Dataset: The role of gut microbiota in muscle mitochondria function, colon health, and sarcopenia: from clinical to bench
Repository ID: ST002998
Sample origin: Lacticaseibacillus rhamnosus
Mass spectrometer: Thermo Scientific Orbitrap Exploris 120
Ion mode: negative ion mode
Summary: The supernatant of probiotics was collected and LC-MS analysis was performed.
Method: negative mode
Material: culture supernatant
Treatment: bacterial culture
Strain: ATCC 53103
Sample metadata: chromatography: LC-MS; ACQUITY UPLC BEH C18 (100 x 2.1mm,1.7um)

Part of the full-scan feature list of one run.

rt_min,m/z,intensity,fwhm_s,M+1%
3.94,589.2,1.0e5,9,-
3.94,575.2,9.6e4,9,-
3.94,372.2,8.9e4,3,-
3.94,83.0,6.4e4,15,-
3.95,257.1,1.3e6,3,-
3.95,533.2,6.4e5,3,21
3.95,600.3,6.0e5,3,24
3.95,343.7,1.8e5,3,-
3.95,823.4,1.2e5,3,-
3.95,822.9,1.1e5,5,-
3.95,577.2,1.0e5,3,-
3.95,594.3,9.6e4,3,-
3.95,683.3,8.8e4,11,-
3.95,571.3,8.3e4,3,-
3.95,126.1,5.1e4,24,-
3.96,256.1,1.4e6,3,-
3.96,650.8,1.1e6,3,12
3.96,658.3,4.5e5,3,30
3.96,684.3,4.0e5,3,-
3.96,540.2,3.6e5,3,-
3.96,438.6,3.1e5,3,-
3.96,229.0,2.6e5,3,-
3.96,301.1,2.2e5,5,-
3.96,110.0,2.0e5,9,-
3.96,566.3,1.7e5,5,58
3.96,566.8,1.5e5,4,-
3.96,324.5,1.2e5,3,-
3.96,739.3,1.1e5,4,54
3.96,510.7,1.0e5,4,-
3.96,1131.5,7.3e4,3,-
3.96,604.3,7.2e4,7,-
3.96,72.2,6.5e4,5,-
3.96,908.4,6.1e4,6,-
3.96,782.4,5.1e4,3,-
3.96,79.0,4.6e4,5,-
3.96,706.3,4.5e4,4,-
3.97,587.3,4.5e5,3,30
3.97,658.8,3.1e5,3,-
3.97,200.1,3.0e5,5,-
3.97,189.0,2.3e5,3,-
3.97,718.4,2.0e5,3,-
3.97,597.3,1.9e5,3,-
3.97,432.2,1.8e5,9,-
3.97,784.4,1.5e5,4,71
3.97,531.3,1.4e5,3,-
3.97,634.3,1.3e5,4,-
3.97,509.2,1.2e5,5,-
3.97,590.3,1.1e5,4,-
3.97,768.4,1.1e5,3,-
3.97,223.0,1.0e5,4,-
3.97,438.2,9.0e4,3,-
3.97,634.8,8.9e4,3,-
3.97,591.2,8.0e4,8,-
3.97,716.3,6.8e4,5,-
3.97,109.0,5.8e4,24,-
3.97,713.3,3.8e4,4,-
3.97,640.3,3.5e4,5,-
3.98,459.2,3.9e5,3,-
3.98,283.3,3.6e5,11,-
3.98,377.1,3.1e5,3,-
3.98,149.0,2.6e5,3,-
3.98,371.1,2.6e5,3,-
3.98,671.3,2.1e5,3,-
3.98,668.3,2.0e5,3,-
3.98,473.2,1.9e5,3,-
3.98,386.0,1.8e5,3,-
3.98,415.2,1.6e5,3,-
3.98,637.3,1.4e5,4,-
3.98,105.0,7.3e4,16,-
3.98,596.3,7.1e4,4,-
3.98,411.2,6.6e4,3,-
3.98,366.1,6.1e4,3,-
3.98,907.9,5.8e4,3,-
3.98,590.8,5.7e4,3,-
3.98,707.4,5.2e4,6,-
3.98,363.1,4.9e4,3,-
3.99,629.3,1.1e6,3,-
3.99,727.3,7.0e5,3,-
3.99,580.3,6.9e5,3,27
3.99,314.1,5.8e5,3,-
3.99,295.1,4.9e5,4,10
3.99,262.1,2.5e5,9,-
3.99,185.1,2.5e5,3,-
3.99,682.3,2.3e5,3,-
3.99,264.1,2.3e5,7,-
3.99,662.8,2.1e5,4,-
3.99,429.1,1.8e5,4,-
3.99,851.9,1.6e5,4,-
3.99,450.2,1.4e5,7,-
3.99,507.3,9.0e4,10,-
3.99,715.8,7.7e4,5,-
3.99,702.3,7.6e4,5,-
3.99,470.2,6.8e4,3,-
3.99,140.0,4.2e4,9,-
3.99,855.3,3.9e4,3,-
3.99,194.0,3.9e4,4,-
4.01,336.1,8.9e5,3,11
4.01,616.3,8.1e5,3,39
4.01,243.1,6.9e5,3,-
4.01,272.1,4.1e5,3,-
4.01,334.1,4.1e5,3,-
4.01,210.1,4.0e5,2,-
4.01,299.1,3.4e5,4,-
4.01,343.1,3.2e5,3,-
4.01,318.1,2.8e5,5,-
4.01,688.3,2.5e5,7,-
4.01,851.4,2.4e5,3,-
4.01,549.3,2.3e5,3,-
4.01,689.3,1.8e5,7,32
4.01,459.1,1.6e5,4,-
4.01,477.2,1.6e5,7,-
4.01,512.2,1.2e5,4,-
4.01,358.1,1.1e5,7,-
4.01,269.1,1.1e5,5,-
4.01,825.4,1.0e5,3,-
4.01,687.8,1.0e5,7,-
4.01,569.2,8.9e4,7,-
4.01,327.1,7.3e4,13,-
4.02,542.8,8.7e5,4,16
4.02,418.2,8.4e5,6,-
4.02,766.3,5.8e5,4,41
4.02,543.3,4.6e5,4,-
4.02,766.8,3.9e5,4,-
4.02,270.1,3.8e5,3,-
4.02,499.2,3.5e5,3,-
4.02,175.0,2.9e5,5,-
4.02,211.0,2.0e5,3,-
4.02,434.2,1.7e5,5,-
4.02,933.4,1.5e5,4,-
4.02,395.2,1.5e5,6,-
4.02,1086.5,1.3e5,4,42
4.02,647.1,9.6e4,3,-
4.02,479.7,8.2e4,6,-
4.02,484.2,8.1e4,3,-
4.02,674.3,6.5e4,9,-
4.02,512.7,6.5e4,3,-
4.02,465.2,6.0e4,7,-
4.02,86.0,5.3e4,15,-
4.02,874.4,4.9e4,5,-
4.02,92.0,4.7e4,6,-
4.03,387.2,1.1e6,3,-
4.03,529.2,1.0e6,3,21
4.03,489.2,9.2e5,3,-
4.03,886.9,7.8e5,4,54
4.03,445.2,7.8e5,3,-
4.03,887.4,6.7e5,4,24
4.03,391.1,6.4e5,7,-
4.03,258.0,6.0e5,3,-
4.03,316.1,5.3e5,5,-
4.03,448.7,4.2e5,3,-
4.03,586.3,4.0e5,3,-
4.03,417.2,3.0e5,3,-
4.03,610.3,2.9e5,3,-
4.03,440.1,2.7e5,3,-
4.03,472.2,2.7e5,3,-
4.03,402.2,2.5e5,3,-
4.03,331.1,2.5e5,3,-
4.03,556.2,2.5e5,5,-
4.03,804.4,2.4e5,4,44
4.03,898.4,2.0e5,3,52
4.03,349.2,2.0e5,6,22
4.03,697.3,1.8e5,4,60
4.03,632.1,1.6e5,4,-
4.03,789.9,1.5e5,4,42
4.03,519.2,1.3e5,6,-
4.03,759.9,1.2e5,3,-
4.03,711.3,1.2e5,4,-
4.03,394.7,1.2e5,3,-
4.03,426.7,1.2e5,3,-
4.03,554.3,1.1e5,3,-
4.03,746.3,9.2e4,4,-
4.03,780.3,7.2e4,3,-
4.03,724.3,7.2e4,7,-
4.03,734.3,6.6e4,5,-
4.03,733.3,6.4e4,6,-
4.03,1046.5,6.0e4,3,-
4.03,505.2,4.8e4,7,-
4.03,639.2,3.9e4,7,-
4.03,138.0,3.6e4,7,-
4.04,713.8,1.1e6,3,33
4.04,714.3,8.1e5,3,18
4.04,374.2,6.6e5,6,-
4.04,244.1,5.6e5,3,23
4.04,626.3,5.5e5,3,-
4.04,202.0,4.3e5,3,-
4.04,431.2,2.4e5,6,-
4.04,394.2,2.0e5,3,-
4.04,790.4,1.8e5,3,-
4.04,427.1,1.8e5,3,-
4.04,721.3,1.7e5,3,-
4.04,580.8,1.7e5,4,-
4.04,730.4,1.5e5,3,-
4.04,279.1,1.5e5,3,-
4.04,789.4,1.4e5,3,-
4.04,503.2,1.4e5,5,-
4.04,759.4,1.4e5,4,-
4.04,710.8,1.4e5,5,-
4.04,339.0,1.4e5,5,-
4.04,546.2,1.4e5,5,-
4.04,365.1,1.2e5,5,-
4.04,697.8,1.1e5,4,-
4.04,485.2,1.0e5,6,-
4.04,471.2,9.9e4,7,-
4.04,148.0,8.0e4,9,-
4.04,356.1,7.3e4,5,-
4.04,162.0,6.1e4,19,-
4.04,96.0,6.0e4,24,-
4.05,260.1,1.5e6,3,9
4.05,315.1,1.1e6,3,-
4.05,257.1,1.0e6,5,-
4.05,754.3,8.1e5,3,43
4.05,649.8,7.5e5,3,-
4.05,444.2,5.1e5,3,-
4.05,352.1,3.7e5,3,-
4.05,774.3,2.9e5,4,47
4.05,852.4,2.7e5,3,44
4.05,707.8,2.1e5,3,36
4.05,729.9,1.9e5,3,-
4.05,708.3,1.9e5,3,40
4.05,906.4,1.7e5,3,52
4.05,273.1,1.7e5,3,-
4.05,721.8,1.5e5,3,-
4.05,386.7,1.3e5,5,-
4.05,369.0,1.3e5,5,-
4.05,425.7,1.1e5,3,-
4.05,412.2,8.7e4,5,-
4.05,564.2,8.0e4,3,-
4.05,922.4,6.6e4,4,-
4.05,495.1,6.3e4,3,-
4.05,739.8,6.0e4,5,-
4.06,428.2,7.6e5,3,-
4.06,357.1,7.3e5,3,6
4.06,388.2,6.5e5,5,-
4.06,242.1,6.1e5,3,-
4.06,300.1,5.8e5,3,-
4.06,171.0,5.8e5,3,-
4.06,229.1,4.9e5,3,-
4.06,728.3,4.2e5,3,35
4.06,219.1,4.0e5,4,-
4.06,904.4,3.4e5,5,44
4.06,186.0,3.4e5,4,-
4.06,559.2,3.3e5,3,-
4.06,399.0,3.1e5,3,25
4.06,565.7,2.8e5,4,-
4.06,215.1,2.2e5,3,-
4.06,303.1,2.1e5,7,-
4.06,1147.5,1.8e5,3,65
4.06,405.7,1.5e5,2,-
4.06,811.4,1.5e5,3,76
4.06,390.2,1.2e5,5,-
4.06,579.2,9.6e4,6,-
4.06,751.3,6.9e4,6,-
4.06,704.3,6.2e4,7,-
4.06,818.3,6.2e4,4,-
4.06,574.8,6.1e4,3,-
4.06,518.2,6.0e4,5,-
4.06,525.2,5.9e4,9,-
4.06,622.3,3.6e4,5,-
4.07,643.2,1.0e6,3,30
4.07,416.1,6.6e5,3,-
4.07,286.1,5.4e5,3,-
4.07,565.2,4.3e5,3,-
4.07,835.4,4.0e5,3,44
4.07,225.1,3.9e5,3,-
4.07,284.1,3.5e5,3,16
4.07,781.4,3.0e5,3,40
4.07,738.4,2.9e5,3,-
4.07,404.2,2.6e5,3,-
4.07,360.1,2.6e5,4,-
4.07,449.2,2.6e5,3,-
4.07,470.2,2.4e5,3,-
4.07,670.8,2.4e5,5,44
4.07,330.1,2.4e5,3,-
4.07,753.3,2.2e5,3,-
4.07,475.2,2.1e5,9,-
4.07,669.3,1.5e5,3,-
4.07,481.2,1.5e5,3,-
4.07,184.1,1.3e5,4,-
4.07,679.3,1.2e5,5,53
4.07,619.3,1.1e5,3,48
4.07,578.2,9.9e4,7,-
4.07,645.8,8.2e4,4,-
4.07,269.2,7.8e4,11,-
4.07,863.4,7.7e4,3,-
4.07,863.9,7.5e4,5,-
4.07,411.2,6.6e4,3,-
4.07,826.4,6.0e4,11,-
4.07,492.2,4.7e4,12,-
4.07,211.1,4.6e4,4,-
4.08,414.1,6.9e5,3,19
4.08,373.1,5.9e5,3,-
4.08,379.1,5.2e5,3,-
4.08,188.0,4.8e5,3,-
4.08,461.2,4.7e5,3,-
4.08,377.1,4.3e5,3,-
4.08,602.2,3.9e5,3,19
4.08,526.3,2.9e5,3,-
4.08,632.3,2.8e5,4,41
4.08,413.1,2.2e5,3,-
4.08,329.1,1.7e5,2,-
4.08,289.1,1.7e5,5,-
4.08,223.0,1.4e5,3,-
4.08,332.1,1.4e5,4,-
4.08,870.4,1.1e5,4,-
4.08,575.2,1.1e5,5,57
4.08,251.1,8.5e4,3,-
4.08,553.2,6.9e4,8,-
4.08,397.1,6.2e4,7,-
4.08,511.2,6.1e4,6,-
4.09,246.1,8.5e5,3,-
4.09,676.3,6.7e5,3,42
4.09,161.0,5.7e5,5,-
4.09,421.0,3.2e5,4,-
4.09,651.3,3.2e5,2,-
4.09,630.3,3.0e5,3,36
4.09,420.7,2.6e5,4,-
4.09,920.4,1.2e5,5,54
4.09,210.1,1.2e5,6,-
4.09,593.8,1.1e5,3,-
4.09,762.3,9.5e4,5,-
4.09,653.3,9.1e4,5,-
4.09,870.9,9.0e4,3,-
4.09,842.4,8.1e4,5,-
4.09,736.3,6.5e4,5,-
4.09,271.1,3.9e4,9,-
4.11,174.9,1.1e6,5,-
4.11,800.3,2.4e5,3,38
4.11,256.2,1.9e5,5,-
4.11,313.1,1.9e5,4,-
4.11,501.2,1.6e5,5,-
4.11,314.6,1.4e5,3,-
4.11,894.3,1.2e5,3,-
4.11,577.8,1.1e5,3,-
4.11,749.3,1.0e5,3,-
4.12,189.1,1.2e6,3,-
4.12,216.9,1.0e6,3,-
4.12,462.2,2.7e5,3,-
4.12,796.3,2.7e5,3,42
4.12,772.3,2.5e5,3,-
4.12,771.8,2.4e5,3,62
4.12,410.1,1.3e5,3,-
4.12,830.4,1.0e5,4,-
4.12,830.9,9.0e4,3,-
4.12,967.9,8.1e4,4,-
4.12,297.2,7.9e4,5,-
4.12,731.8,6.7e4,4,-
4.12,664.3,6.7e4,4,-
4.12,778.9,4.3e4,5,-
4.13,556.2,7.0e5,3,25
4.13,256.1,4.4e5,3,-
4.13,722.4,3.7e5,4,33
4.13,371.2,2.7e5,3,-
4.13,722.9,2.6e5,3,-
4.13,252.9,2.3e5,4,-
4.13,515.2,2.1e5,4,-
4.13,705.8,1.5e5,4,35
4.13,715.9,1.4e5,3,-
4.13,654.2,1.3e5,4,-
4.13,256.2,1.0e5,13,-
4.13,731.3,9.6e4,5,-
4.13,792.3,9.5e4,3,-
4.13,613.3,9.2e4,5,-
4.13,456.2,9.1e4,4,-
4.13,968.4,7.9e4,4,-
4.13,504.2,6.9e4,3,-
4.13,284.3,6.7e4,7,-
4.13,716.4,6.7e4,4,-
4.13,123.1,3.6e4,7,-
4.14,347.1,1.1e6,3,14
4.14,694.3,7.0e5,3,33
4.14,392.1,5.9e5,4,20
4.14,566.3,4.6e5,4,29
4.14,598.3,4.1e5,3,34
4.14,269.0,3.7e5,3,-
4.14,207.0,3.2e5,3,-
4.14,346.1,3.1e5,7,-
4.14,450.1,2.3e5,4,-
4.14,429.1,2.2e5,3,-
4.14,670.2,2.1e5,3,27
4.14,762.4,2.1e5,3,49
4.14,420.2,2.0e5,5,-
4.14,216.0,1.8e5,4,-
4.14,718.3,1.7e5,5,57
4.14,582.3,1.7e5,5,35
4.14,389.1,1.6e5,3,-
4.14,443.1,1.5e5,3,-
4.14,718.8,1.5e5,4,-
4.14,455.7,1.4e5,3,-
4.14,378.1,1.4e5,3,-
4.14,489.2,1.4e5,4,-
4.14,364.1,1.4e5,7,-
4.14,706.3,1.3e5,5,-
4.14,384.2,1.2e5,3,-
4.14,587.2,1.0e5,5,-
4.14,1062.5,1.0e5,3,71
4.14,647.8,6.8e4,3,-
4.14,785.4,5.1e4,7,-
4.14,762.9,4.5e4,4,-
4.15,327.1,7.4e5,3,16
4.15,444.2,7.0e5,4,-
